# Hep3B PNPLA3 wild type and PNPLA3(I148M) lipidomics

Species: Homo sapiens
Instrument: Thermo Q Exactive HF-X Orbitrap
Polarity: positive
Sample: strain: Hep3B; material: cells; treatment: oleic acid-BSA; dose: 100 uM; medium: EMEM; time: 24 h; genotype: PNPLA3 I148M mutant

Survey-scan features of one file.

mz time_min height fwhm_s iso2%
299.2729 22.27 5.8e5 5 -
221.2262 22.27 5.5e5 4 -
255.2104 22.27 5.5e5 4 -
235.2419 22.27 5.4e5 5 -
1360.5039 22.27 5.1e5 4 -
271.2416 22.27 4.7e5 4 -
752.6907 22.28 1.6e6 6 -
219.2105 22.28 1.1e6 5 -
214.4637 22.28 1.0e6 14 -
273.1847 22.28 1.0e6 63 -
245.2261 22.28 8.7e5 5 -
737.6946 22.28 6.1e5 5 -
285.2573 22.28 4.9e5 4 -
892.8685 22.30 5.1e6 6 23
722.6808 22.30 4.5e6 5 -
1401.3120 22.30 4.4e6 6 74
723.6799 22.30 3.4e6 7 -
619.6017 22.30 2.0e6 8 -
1693.5733 22.30 1.2e6 5 73
922.8789 22.31 7.6e6 5 22
745.6562 22.31 7.4e6 204 15
1035.8723 22.31 1.8e6 4 38
593.5867 22.31 1.5e6 6 -
1036.9257 22.31 1.4e6 5 -
1027.9114 22.31 9.0e5 172 -
1668.5605 22.31 8.8e5 5 -
681.5943 22.31 6.1e5 57 -
727.6365 22.31 5.4e5 4 -
1056.9838 22.31 5.1e5 4 -
1019.8966 22.33 6.7e6 4 24
1041.9563 22.33 4.7e6 6 26
1065.9598 22.33 3.4e6 5 -
1070.9686 22.33 2.3e6 4 -
715.6607 22.33 2.0e6 6 21
1038.9408 22.34 4.5e6 7 -
1349.2812 22.34 3.1e6 4 61
866.8525 22.34 2.6e6 5 17
1453.3415 22.34 1.3e6 4 80
989.0208 22.34 8.8e5 9 -
577.5179 22.34 8.4e5 7 -
605.5495 22.34 7.5e5 4 -
578.5211 22.34 5.2e5 5 -
1746.6078 22.34 5.2e5 5 -
1532.3949 22.36 7.9e5 4 -
615.4871 22.36 6.1e5 96 -
848.7702 22.36 4.8e5 44 -
779.6678 22.37 1.8e6 4 -
739.7034 22.37 7.5e5 26 -
795.6413 22.37 6.9e5 4 -
757.6859 22.37 6.6e5 4 -
1432.2814 22.37 5.8e5 4 -
1427.3278 22.39 7.0e6 4 52
215.1794 22.39 1.4e6 4 -
970.8583 22.39 8.9e5 4 -
661.6129 22.39 5.0e5 9 -
670.6499 22.40 7.2e6 5 17
1306.2391 22.40 5.2e6 4 48
800.7276 22.40 4.1e6 5 29
1328.2182 22.40 3.4e6 5 52
243.2108 22.40 2.0e6 4 -
1980.8371 22.40 1.7e6 4 -
257.2262 22.40 1.5e6 4 -
313.1432 22.40 1.3e6 157 -
247.2418 22.40 9.3e5 5 -
229.1950 22.40 8.2e5 4 -
1021.9653 22.40 7.4e5 5 -
743.6405 22.40 6.7e5 12 -
219.6497 22.40 6.4e5 4 -
1615.5258 22.40 5.8e5 6 -
219.7613 22.40 5.7e5 4 -
724.6044 22.42 2.9e6 97 -
391.2836 22.42 1.5e6 21 -
1005.8567 22.42 1.2e6 10 -
1641.5447 22.42 1.2e6 6 72
285.2422 22.42 8.1e5 124 -
481.4434 22.42 5.8e5 46 -
1012.9261 22.43 4.8e6 5 -
689.6438 22.43 4.1e6 5 13
1009.8553 22.43 3.0e6 5 23
603.5344 22.43 2.1e6 5 -
668.6164 22.43 1.9e6 186 -
383.3669 22.43 1.8e6 9 -
1363.2947 22.43 1.3e6 7 66
707.6052 22.43 1.2e6 194 -
998.0839 22.43 1.0e6 5 -
760.6716 22.43 9.7e5 23 -
979.8953 22.43 9.1e5 5 -
1031.9727 22.43 8.2e5 7 -
1960.8239 22.43 7.3e5 4 -
509.4749 22.43 7.3e5 112 -
290.2687 22.43 7.0e5 192 -
645.6291 22.43 5.0e5 26 -
1044.9518 22.45 2.9e6 5 29
1616.5310 22.45 6.5e5 7 -
1337.2806 22.45 5.0e5 6 -
932.9001 22.46 7.9e5 5 -
1092.9894 22.46 7.5e5 5 -
1933.8041 22.46 5.7e5 4 -
1018.9364 22.48 3.5e6 5 28
577.5185 22.48 1.5e6 5 -
